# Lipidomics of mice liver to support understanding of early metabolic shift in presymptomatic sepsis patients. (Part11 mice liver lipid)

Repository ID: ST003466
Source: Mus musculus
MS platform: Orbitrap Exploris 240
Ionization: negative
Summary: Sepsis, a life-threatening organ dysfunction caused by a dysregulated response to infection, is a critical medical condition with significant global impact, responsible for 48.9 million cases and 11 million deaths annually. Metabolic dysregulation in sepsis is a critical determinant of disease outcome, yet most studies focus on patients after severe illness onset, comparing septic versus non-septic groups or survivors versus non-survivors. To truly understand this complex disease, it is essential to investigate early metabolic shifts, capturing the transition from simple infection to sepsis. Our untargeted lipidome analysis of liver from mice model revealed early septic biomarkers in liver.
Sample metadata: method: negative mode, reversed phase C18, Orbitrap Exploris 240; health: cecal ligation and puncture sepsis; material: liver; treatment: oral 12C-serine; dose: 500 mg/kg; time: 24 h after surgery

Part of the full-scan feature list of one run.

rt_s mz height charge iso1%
534 703.497 7.4e4 1 47
534 775.458 1.5e5 1 60
534 842.591 1.4e5 - -
534 771.484 1.1e5 1 39
536 920.457 9.4e4 1 53
536 858.486 7.7e4 1 63
536 790.499 2.6e5 1 48
536 844.591 6.7e4 - -
537 984.547 6.5e4 1 45
538 852.471 1.6e5 1 47
538 1085.128 1.5e5 1 83
538 922.578 8.9e4 1 64
538 211.949 8.6e4 - -
538 258.952 7.3e4 - -
538 1144.525 2.4e5 - -
538 843.588 1.6e5 - -
538 994.573 7.2e4 - -
539 1206.495 1.6e5 1 63
539 1067.514 1.0e5 - -
539 1212.514 9.8e4 1 77
539 788.579 9.1e4 1 56
539 1274.483 8.8e4 - -
539 1021.525 7.9e4 - -
539 203.074 7.7e4 - -
540 962.553 2.2e5 - -
540 1082.554 1.5e5 1 73
540 1012.572 1.1e5 - -
540 1139.511 1.1e5 1 75
540 1134.499 8.2e4 1 69
540 1005.540 7.9e4 1 88
540 891.568 6.8e4 - -
540 905.555 6.7e4 1 54
540 930.554 4.0e5 1 57
540 491.359 2.2e5 - -
540 1145.527 1.9e5 1 34
540 992.571 1.9e5 1 84
540 727.108 1.6e5 1 66
540 203.087 1.4e5 - -
540 1040.567 1.3e5 1 53
540 1014.505 9.1e4 1 69
